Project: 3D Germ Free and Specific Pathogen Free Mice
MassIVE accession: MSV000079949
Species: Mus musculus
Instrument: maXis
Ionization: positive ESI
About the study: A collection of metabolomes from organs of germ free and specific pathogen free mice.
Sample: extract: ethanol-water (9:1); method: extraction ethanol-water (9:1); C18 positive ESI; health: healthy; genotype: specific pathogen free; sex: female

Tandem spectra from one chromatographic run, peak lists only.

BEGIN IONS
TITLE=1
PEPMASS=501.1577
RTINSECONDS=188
153.0537 11
181.0197 16
213.1148 12
245.0225 15
302.0997 14
317.0824 12
362.8683 13
423.1162 11
449.4708 13
501.1542 100
END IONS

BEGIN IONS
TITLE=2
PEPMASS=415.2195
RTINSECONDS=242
141.0588 12
161.9996 14
179.0780 14
179.1259 13
209.0428 16
233.0783 100
234.0805 51
241.0343 12
245.0647 18
269.0554 13
END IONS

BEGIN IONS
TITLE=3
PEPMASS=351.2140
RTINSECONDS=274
104.9986 11
133.0974 14
159.0300 10
163.0662 11
163.1119 10
164.9807 12
181.0756 12
311.7279 11
333.1960 11
351.2129 100
END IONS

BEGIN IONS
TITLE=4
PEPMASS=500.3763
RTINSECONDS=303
118.1088 11
125.0586 9
173.0354 8
190.1422 8
209.0973 8
217.1119 9
261.1096 100
262.1148 13
268.8629 8
275.1508 8
END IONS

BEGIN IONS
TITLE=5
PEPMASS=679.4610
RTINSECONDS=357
177.1363 18
219.1115 15
240.1497 21
245.1442 15
267.1516 21
277.1994 15
367.2136 15
381.1908 15
453.0439 15
679.4606 100
END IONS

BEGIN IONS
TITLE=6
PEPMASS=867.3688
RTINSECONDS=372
301.1569 5
453.1667 100
454.1676 20
455.1667 13
END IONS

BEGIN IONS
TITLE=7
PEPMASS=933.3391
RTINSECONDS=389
227.1577 8
260.0638 9
274.0901 9
565.1921 8
619.2236 100
620.2252 36
621.2280 14
623.2748 10
637.2404 10
638.2543 10
END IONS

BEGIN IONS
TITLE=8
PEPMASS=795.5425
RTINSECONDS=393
87.8856 11
151.1196 12
209.1492 12
215.1220 11
227.1340 15
337.1060 22
400.2420 12
440.2474 11
500.9985 12
795.5431 100
END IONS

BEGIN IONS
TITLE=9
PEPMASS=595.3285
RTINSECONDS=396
223.1516 13
315.1839 25
317.1447 29
335.1506 100
336.1544 25
337.1073 21
337.2248 14
353.1598 41
397.2322 13
595.3214 35
END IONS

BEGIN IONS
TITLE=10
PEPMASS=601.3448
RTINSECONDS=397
108.0555 8
171.0966 12
189.1087 8
227.1267 14
317.2624 9
323.1576 100
324.1589 22
341.1604 8
399.2309 14
561.3368 9
END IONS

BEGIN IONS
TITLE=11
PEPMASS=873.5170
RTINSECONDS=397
99.0381 8
104.1103 9
335.1521 11
539.2694 18
595.3278 100
596.3362 47
597.3391 9
613.3303 9
614.3262 8
646.2405 8
END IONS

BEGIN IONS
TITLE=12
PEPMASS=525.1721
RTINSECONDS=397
99.0796 10
109.1182 10
125.0984 10
207.0515 10
212.9897 10
279.1945 10
301.2053 10
333.0849 10
383.2104 10
525.1700 100
END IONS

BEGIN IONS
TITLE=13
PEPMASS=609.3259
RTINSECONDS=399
130.0787 13
131.0849 14
149.0981 12
211.0952 14
265.1490 13
341.2603 13
347.1819 13
357.1656 13
421.2184 18
609.3261 100
END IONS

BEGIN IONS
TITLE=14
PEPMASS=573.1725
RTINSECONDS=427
102.0642 6
132.0907 6
207.1705 5
249.1098 6
382.0970 8
442.2396 7
451.1391 8
456.7580 7
525.2498 5
573.1730 100
END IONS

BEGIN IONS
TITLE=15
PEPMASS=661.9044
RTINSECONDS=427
133.0860 100
144.0752 44
155.0945 80
165.0890 52
166.0858 76
243.1489 53
289.1898 76
311.2062 80
587.3530 49
661.8969 85
END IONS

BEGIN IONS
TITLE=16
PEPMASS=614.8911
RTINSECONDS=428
87.0453 84
133.0872 100
177.1152 93
188.1021 87
192.1101 71
210.1187 56
247.2045 95
291.2355 69
359.2313 79
614.8922 61
END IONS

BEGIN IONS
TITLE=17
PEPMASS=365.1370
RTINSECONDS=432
78.0420 9
95.0864 7
105.0345 8
106.0372 12
163.0725 10
216.0296 7
243.0945 8
280.8149 7
283.0312 8
365.1367 100
END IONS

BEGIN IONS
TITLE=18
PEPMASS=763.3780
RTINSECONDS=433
97.0386 13
164.9095 10
177.1149 10
184.0719 11
365.1349 98
366.1409 16
421.2321 100
422.2351 21
423.2408 16
437.0807 20
END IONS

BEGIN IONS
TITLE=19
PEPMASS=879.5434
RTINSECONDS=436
119.9546 10
164.9249 10
213.1121 10
236.8647 10
305.1793 10
365.1360 100
366.1364 22
429.2969 9
534.3051 9
537.3964 12
END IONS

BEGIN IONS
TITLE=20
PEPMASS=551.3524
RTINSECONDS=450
119.0940 14
164.9454 14
172.0643 13
224.0231 13
248.1756 12
277.2173 16
290.1758 13
365.1214 27
379.1365 13
551.3542 100
END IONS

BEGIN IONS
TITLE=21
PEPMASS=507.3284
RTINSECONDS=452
102.0663 13
123.0442 12
213.0138 14
243.0946 11
277.1004 12
333.1901 12
347.1803 11
406.2503 10
469.1918 11
507.3270 100
END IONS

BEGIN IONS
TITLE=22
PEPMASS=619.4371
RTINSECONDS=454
137.0598 11
189.1139 14
251.1404 11
282.1357 11
321.2340 11
367.2286 11
562.9218 11
566.1570 12
617.2751 13
619.4382 100
END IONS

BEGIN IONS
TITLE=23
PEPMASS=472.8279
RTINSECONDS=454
111.0406 76
133.0876 100
135.1096 78
166.0910 79
193.0755 73
268.9185 73
307.1514 80
310.1267 89
315.2094 73
337.2037 74
END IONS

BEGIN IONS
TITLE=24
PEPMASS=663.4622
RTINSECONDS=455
111.0832 9
133.1069 9
135.1165 9
153.1373 10
209.1578 9
357.1505 11
365.1267 13
379.1826 10
397.2133 9
663.4612 100
END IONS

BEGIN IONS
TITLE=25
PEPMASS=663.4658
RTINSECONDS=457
85.1071 6
135.1008 7
167.1077 6
312.7827 6
359.3144 6
519.5615 7
577.2224 6
660.3572 7
661.4480 13
663.4653 100
END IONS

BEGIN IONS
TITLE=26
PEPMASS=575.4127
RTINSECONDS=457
96.9467 8
105.0356 8
114.0104 10
121.1026 9
171.1062 10
293.2077 9
318.8695 8
338.1685 8
496.4488 9
575.4150 100
END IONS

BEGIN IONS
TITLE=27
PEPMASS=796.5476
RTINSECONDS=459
123.0816 9
183.2144 10
197.0849 10
227.1282 10
272.1688 9
308.0338 8
313.0957 10
379.2025 9
793.4358 10
796.5501 100
END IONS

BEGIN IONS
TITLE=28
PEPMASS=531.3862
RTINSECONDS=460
143.0178 16
193.1252 9
225.1043 9
257.2060 10
273.8830 10
304.7799 9
337.2511 12
341.2529 10
434.2492 11
531.3854 100
END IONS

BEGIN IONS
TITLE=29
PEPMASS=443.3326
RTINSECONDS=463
107.0518 9
121.0631 9
142.9491 9
183.1201 10
190.1177 9
191.1249 14
237.1432 9
258.9433 9
385.1697 12
443.3333 100
END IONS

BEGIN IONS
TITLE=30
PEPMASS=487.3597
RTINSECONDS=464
135.0058 7
177.0882 12
201.1341 8
207.0733 6
297.3099 7
312.8425 7
413.7607 6
438.1857 7
474.4463 6
487.3602 100
END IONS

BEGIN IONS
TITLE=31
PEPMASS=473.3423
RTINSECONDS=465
96.0855 7
165.0757 8
165.9247 8
256.1331 7
300.1581 7
307.1482 10
329.1527 9
382.2433 8
456.8514 7
473.3448 100
END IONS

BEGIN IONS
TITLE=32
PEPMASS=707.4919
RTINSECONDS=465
107.0856 6
221.1426 6
337.1150 5
361.2350 5
363.2932 6
377.2696 5
409.2526 5
505.2752 5
533.2805 5
707.4910 100
END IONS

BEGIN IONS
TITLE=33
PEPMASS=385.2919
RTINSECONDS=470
139.8595 6
148.9063 6
176.1109 7
203.0224 6
207.1930 7
259.1158 7
324.3248 31
325.3260 8
328.0838 6
385.2920 100
END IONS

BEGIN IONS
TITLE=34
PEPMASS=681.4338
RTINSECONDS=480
184.0729 13
187.0414 9
277.2141 15
291.2503 9
376.2395 16
429.3055 9
485.3720 9
591.1166 8
679.4205 9
681.4341 100
END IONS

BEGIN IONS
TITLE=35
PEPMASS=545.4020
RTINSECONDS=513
95.0904 14
107.0519 13
109.0625 15
132.9855 13
139.0405 17
230.0947 14
297.1899 16
320.3264 13
411.2575 15
545.4030 100
END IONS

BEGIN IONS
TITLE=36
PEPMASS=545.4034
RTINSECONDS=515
134.0906 10
149.0572 11
173.0568 11
267.1194 11
279.1991 12
295.2709 12
449.3709 12
512.3061 12
543.3349 11
545.4012 100
END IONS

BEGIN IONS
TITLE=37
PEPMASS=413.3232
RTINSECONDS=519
105.0722 11
126.0589 8
132.0450 8
133.1024 8
182.0162 9
223.0928 8
224.0648 8
315.1319 8
411.2470 8
413.3236 100
END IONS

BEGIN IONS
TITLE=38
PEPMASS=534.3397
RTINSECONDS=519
89.0064 17
105.0743 19
143.0167 41
192.1101 14
222.1111 20
276.1743 14
282.2719 16
364.1815 15
422.2123 24
534.3391 100
END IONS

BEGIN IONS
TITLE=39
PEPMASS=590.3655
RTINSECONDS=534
203.0908 14
234.1500 20
262.1429 16
280.1520 32
335.1449 14
418.2204 19
479.2443 14
530.3447 36
587.4057 14
590.3669 100
END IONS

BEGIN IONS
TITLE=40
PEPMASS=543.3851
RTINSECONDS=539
133.0864 13
146.1566 15
195.1141 12
221.0786 12
235.1701 12
236.1160 13
264.9178 13
287.1768 13
536.2683 12
543.3839 100
END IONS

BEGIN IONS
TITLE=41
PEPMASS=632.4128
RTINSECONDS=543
223.0948 9
294.2126 10
460.2662 39
506.3411 13
520.2905 17
572.3867 28
576.3901 10
629.4099 14
630.3909 10
632.4123 100
END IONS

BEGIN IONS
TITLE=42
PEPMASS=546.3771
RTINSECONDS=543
161.0586 25
164.9250 17
187.1040 15
202.1655 16
225.0779 24
281.9892 17
322.1239 19
434.2450 61
543.3947 25
546.3771 100
END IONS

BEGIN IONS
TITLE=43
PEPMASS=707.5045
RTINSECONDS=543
64.9969 8
141.0613 8
264.1353 8
268.1370 8
360.0609 9
584.4228 8
643.4564 8
644.4436 10
705.4770 16
707.5046 100
END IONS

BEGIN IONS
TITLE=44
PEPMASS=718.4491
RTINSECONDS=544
216.1003 17
335.1693 15
379.2803 10
402.2696 13
546.2992 16
606.3200 23
658.4294 21
659.4314 18
715.4560 11
718.4520 100
END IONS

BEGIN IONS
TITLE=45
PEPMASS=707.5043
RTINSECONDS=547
107.9629 19
218.1591 19
221.0045 21
243.1005 19
281.8655 19
367.2783 18
371.1590 25
371.2471 18
406.3338 18
707.4979 100
END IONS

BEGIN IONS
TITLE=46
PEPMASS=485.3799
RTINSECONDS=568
91.9760 12
110.0736 11
145.1058 9
221.0991 11
232.9741 10
239.0941 9
268.1922 10
312.1290 10
381.3381 11
485.3817 100
END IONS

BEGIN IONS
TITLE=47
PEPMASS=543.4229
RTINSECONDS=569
135.0844 15
139.0758 16
165.0587 15
175.0788 14
249.1852 14
258.1250 18
269.2025 15
370.2494 16
409.4657 15
543.4188 100
END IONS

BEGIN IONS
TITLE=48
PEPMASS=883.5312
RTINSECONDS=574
116.0699 15
215.1542 14
415.1740 21
417.3305 21
473.2453 17
528.3019 21
551.3575 17
733.4205 19
767.4691 14
883.5333 100
END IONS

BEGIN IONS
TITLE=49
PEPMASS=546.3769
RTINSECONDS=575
137.0582 12
183.0653 18
201.0815 12
432.2382 11
434.2506 19
437.2147 12
489.3244 11
490.3067 9
544.3599 12
546.3754 100
END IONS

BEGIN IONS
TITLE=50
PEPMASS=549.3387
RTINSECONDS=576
165.0548 65
183.0658 62
185.0816 22
225.0712 22
379.2110 22
434.2488 33
546.3773 92
546.5035 21
547.3780 100
549.3398 99
END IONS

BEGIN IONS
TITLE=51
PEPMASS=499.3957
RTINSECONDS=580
129.0944 12
184.8850 18
207.1275 15
225.0984 12
226.1824 12
242.8402 13
304.6899 19
457.3654 14
461.3361 14
499.3985 100
END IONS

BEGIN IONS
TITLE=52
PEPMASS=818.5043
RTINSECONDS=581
184.0701 29
229.0792 12
258.1471 12
267.1251 14
359.0989 12
385.2644 13
646.4315 13
737.5325 17
758.4825 14
818.5005 100
END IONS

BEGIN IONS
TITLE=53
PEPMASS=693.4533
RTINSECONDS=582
59.9711 8
211.0920 8
437.2125 10
505.3532 17
690.4238 7
690.4629 8
691.3242 10
691.4515 9
691.5083 7
693.4544 100
END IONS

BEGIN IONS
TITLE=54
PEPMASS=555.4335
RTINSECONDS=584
181.1219 54
197.0836 14
208.1337 14
234.1149 21
236.1277 100
237.1290 17
254.1397 25
334.1219 15
446.2494 26
553.3868 20
END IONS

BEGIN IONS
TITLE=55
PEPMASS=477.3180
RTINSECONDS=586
95.0844 12
107.8966 12
153.0539 30
249.0340 12
282.2657 14
365.1892 22
366.1862 12
418.3490 12
431.3582 14
477.3169 100
END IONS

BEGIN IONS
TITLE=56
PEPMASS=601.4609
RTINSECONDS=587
140.9029 10
271.1362 10
295.1812 11
307.2207 11
324.3193 10
329.2134 10
491.2704 15
506.1144 11
599.4136 11
601.4623 100
END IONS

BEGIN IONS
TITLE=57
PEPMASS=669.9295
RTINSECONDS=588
87.0426 30
145.0886 17
258.1629 18
287.1826 21
333.2758 20
484.3725 17
568.4213 22
667.4052 30
667.9316 24
669.9280 100
END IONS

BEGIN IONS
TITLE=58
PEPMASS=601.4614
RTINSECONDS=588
84.9583 13
109.1036 13
119.0850 14
172.1212 19
376.3846 15
389.2719 12
405.1436 13
485.3398 14
532.3699 13
601.4642 100
END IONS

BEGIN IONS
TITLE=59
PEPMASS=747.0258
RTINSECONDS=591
117.0911 28
157.1020 23
157.1234 29
175.1328 36
215.1431 36
234.1848 28
273.1870 27
291.2160 30
621.4084 23
745.4977 100
END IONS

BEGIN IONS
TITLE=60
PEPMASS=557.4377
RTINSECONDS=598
117.0916 8
135.0775 8
165.0910 8
219.0233 8
236.1333 10
283.2591 8
421.3076 8
446.2439 8
555.4099 8
557.4391 100
END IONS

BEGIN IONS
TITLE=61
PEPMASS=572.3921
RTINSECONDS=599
202.1237 19
220.1363 13
248.1290 29
266.1393 14
400.2498 13
460.2641 36
462.2867 13
512.3702 18
570.4250 18
572.3919 100
END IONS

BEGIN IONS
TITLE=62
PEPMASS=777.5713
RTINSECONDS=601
87.0455 12
91.0767 13
167.0818 14
175.1315 18
233.1718 17
247.1218 11
352.8145 13
492.9875 11
774.5222 12
777.5692 100
END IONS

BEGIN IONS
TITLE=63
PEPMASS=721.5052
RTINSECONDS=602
244.1649 14
495.2701 17
496.2672 13
551.3264 34
607.3983 22
608.3973 18
663.4530 26
664.4570 13
685.4335 100
721.5027 17
END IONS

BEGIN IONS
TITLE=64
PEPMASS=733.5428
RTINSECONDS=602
91.0652 8
111.1190 8
118.0853 8
159.1609 8
177.1056 7
184.0708 13
409.2364 10
577.3370 9
731.5114 9
733.5424 100
END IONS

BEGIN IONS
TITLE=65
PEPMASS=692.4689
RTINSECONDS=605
417.2449 12
498.3343 17
581.3362 12
610.4559 13
632.4445 44
633.4474 28
634.4532 24
689.5157 100
690.5138 51
692.4717 82
END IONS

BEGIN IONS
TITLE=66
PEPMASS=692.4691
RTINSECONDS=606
215.1628 21
284.1577 15
611.4713 16
632.4440 76
633.4395 25
689.4371 26
689.5168 83
690.4588 22
690.5189 68
692.4719 100
END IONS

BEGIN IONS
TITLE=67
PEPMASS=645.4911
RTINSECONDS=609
117.0744 10
162.9171 11
172.0905 9
185.1108 11
199.0741 9
229.1248 10
536.3144 9
601.0222 10
642.9625 12
645.4915 100
END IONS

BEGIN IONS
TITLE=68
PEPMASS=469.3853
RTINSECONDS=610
91.0576 8
95.0807 10
184.9837 9
186.9980 9
197.0375 8
268.1175 10
277.1003 9
465.6674 8
467.3677 8
469.3879 100
END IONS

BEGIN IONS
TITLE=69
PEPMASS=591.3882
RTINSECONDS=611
175.0393 15
193.0480 25
310.3081 29
311.3096 19
479.2599 27
531.3795 37
546.4295 17
588.4161 16
589.4189 47
591.3844 100
END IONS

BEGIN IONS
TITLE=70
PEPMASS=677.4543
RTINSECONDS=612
221.0827 40
239.0904 69
495.2695 95
551.3271 90
552.3252 44
607.3900 100
663.4537 61
664.4517 62
674.4663 39
677.4586 67
END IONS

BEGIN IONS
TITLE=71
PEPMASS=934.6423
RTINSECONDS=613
415.1731 41
471.2392 69
472.2471 39
527.2983 100
528.3027 38
583.3539 46
637.3011 91
693.3654 91
694.3652 52
749.4229 81
END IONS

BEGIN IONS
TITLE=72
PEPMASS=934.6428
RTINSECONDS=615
415.1767 69
527.3016 69
528.3015 68
581.2376 68
637.3016 100
693.3629 79
694.3618 78
749.4258 69
750.4281 89
934.6501 52
END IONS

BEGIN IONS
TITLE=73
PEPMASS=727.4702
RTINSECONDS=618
685.4341 100
686.4387 40
687.4382 12
727.4744 5
END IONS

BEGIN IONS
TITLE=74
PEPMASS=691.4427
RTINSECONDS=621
251.0935 13
308.1465 17
516.3331 9
628.4567 21
629.4606 15
631.4136 12
632.4420 15
688.4742 100
689.4827 59
691.4418 47
END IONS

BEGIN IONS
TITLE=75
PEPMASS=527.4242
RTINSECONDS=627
95.0846 14
112.0113 14
183.1041 15
193.0841 14
284.8170 15
337.1932 16
462.3875 15
502.3527 17
524.2664 15
527.4268 100
END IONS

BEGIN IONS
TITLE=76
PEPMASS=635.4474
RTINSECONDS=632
190.9080 17
198.8665 16
383.0015 15
409.1827 20
411.1944 15
463.5207 15
521.3080 19
523.3214 15
633.4348 53
635.4509 100
END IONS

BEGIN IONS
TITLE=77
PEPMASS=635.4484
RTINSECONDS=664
251.1244 13
359.2214 13
407.2152 13
415.1802 15
521.3174 23
523.3181 41
581.3931 15
632.4429 14
633.4352 34
635.4459 100
END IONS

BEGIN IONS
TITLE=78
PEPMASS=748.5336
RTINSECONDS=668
185.1162 18
314.0356 16
506.3318 16
554.4048 33
636.4039 20
688.5093 36
689.5117 37
689.5862 18
745.5273 24
748.5322 100
END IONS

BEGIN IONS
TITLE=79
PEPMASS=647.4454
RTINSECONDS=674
121.0631 16
211.0689 19
216.9247 23
229.0704 33
286.1431 39
322.1602 16
378.2260 18
462.2815 20
644.5656 16
647.4481 100
END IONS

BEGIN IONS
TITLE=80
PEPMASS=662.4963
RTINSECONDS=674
236.9718 9
265.1019 8
283.1752 8
301.1747 9
492.3334 8
516.9454 8
601.5381 8
659.4681 9
660.4332 9
662.4957 100
END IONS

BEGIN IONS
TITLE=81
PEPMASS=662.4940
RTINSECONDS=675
196.1395 13
367.1443 12
420.3076 14
437.2156 12
536.9484 12
550.3745 23
551.3775 17
601.4251 18
659.5042 13
662.4926 100
END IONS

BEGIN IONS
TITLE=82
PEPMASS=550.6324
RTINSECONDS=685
175.0370 30
178.0056 15
195.0284 14
298.3454 21
299.3604 15
299.8559 14
310.8774 14
372.1680 15
482.2601 14
550.6278 100
END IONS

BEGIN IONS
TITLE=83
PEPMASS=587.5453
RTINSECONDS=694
87.0453 16
219.0877 17
226.9518 24
233.9216 15
384.8509 15
385.3428 13
583.9128 14
584.3644 15
585.4336 27
587.5469 100
END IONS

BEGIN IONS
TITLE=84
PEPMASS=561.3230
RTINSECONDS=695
93.0712 17
194.1839 15
241.0488 17
303.1048 14
503.2859 15
515.3246 24
559.3768 100
559.4473 20
559.5143 80
561.3216 83
END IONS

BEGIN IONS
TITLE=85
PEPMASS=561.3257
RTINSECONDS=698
148.9842 21
226.9545 19
255.0939 21
339.1598 22
402.2772 22
451.3048 30
557.9247 19
559.3851 65
559.5159 88
561.3280 100
END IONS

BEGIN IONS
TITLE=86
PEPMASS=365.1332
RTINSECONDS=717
118.9739 79
133.0625 93
173.0789 82
188.1019 82
227.1296 93
304.2162 100
305.1565 82
320.2851 87
362.8625 93
363.1709 85
END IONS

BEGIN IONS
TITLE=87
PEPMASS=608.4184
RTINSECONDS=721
229.1421 10
240.8549 10
282.3174 10
487.3433 9
496.6510 9
520.5934 11
537.5135 9
538.3677 9
606.4137 13
608.4193 100
END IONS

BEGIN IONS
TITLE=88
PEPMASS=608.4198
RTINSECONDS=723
204.0547 8
282.3166 16
366.4326 6
471.3417 6
520.5764 13
522.5963 6
543.1945 6
559.3615 6
605.4275 7
608.4198 100
END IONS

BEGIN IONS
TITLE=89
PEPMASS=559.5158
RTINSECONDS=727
90.9795 28
171.0068 35
176.0659 28
226.9478 43
273.1428 30
357.1485 45
515.3223 35
521.0878 28
557.5145 33
559.5106 100
END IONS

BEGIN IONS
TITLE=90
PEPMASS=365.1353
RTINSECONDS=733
90.9778 77
107.0887 98
123.1431 67
166.1575 67
233.0800 81
317.9147 67
324.3229 60
327.2183 100
345.2006 66
349.3281 73
END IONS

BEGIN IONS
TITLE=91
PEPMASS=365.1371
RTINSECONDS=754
90.9742 67
158.9670 87
184.8891 67
193.0095 74
200.8844 79
231.0765 100
247.0560 87
294.0968 82
324.3293 83
363.1644 64
END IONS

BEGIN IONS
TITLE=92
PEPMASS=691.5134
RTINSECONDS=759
197.0796 16
203.1251 15
271.1601 15
283.2616 19
522.9706 16
577.3727 22
689.4415 17
689.4893 21
689.6112 15
691.5076 100
END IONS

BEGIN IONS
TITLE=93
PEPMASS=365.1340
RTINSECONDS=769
80.9501 59
90.9766 86
121.1000 82
121.1219 100
135.0007 70
147.0779 74
180.9659 81
183.0658 79
183.1815 69
231.0900 84
END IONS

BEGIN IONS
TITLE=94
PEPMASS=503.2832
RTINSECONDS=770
163.0021 26
184.8864 18
221.0067 24
294.9461 13
318.1280 15
458.4248 14
501.2748 13
501.3801 22
501.4261 15
503.2852 100
END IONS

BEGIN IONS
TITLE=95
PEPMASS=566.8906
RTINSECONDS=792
90.9785 10
158.9647 62
158.9895 9
159.9663 9
161.0163 11
184.8923 11
204.9682 9
226.9523 100
227.9587 13
240.8564 21
END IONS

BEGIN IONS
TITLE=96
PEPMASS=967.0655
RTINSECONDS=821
246.8621 15
250.9421 16
625.7894 16
648.3160 15
797.8032 18
860.3929 20
877.6797 15
922.0068 100
924.0198 18
930.7733 18
END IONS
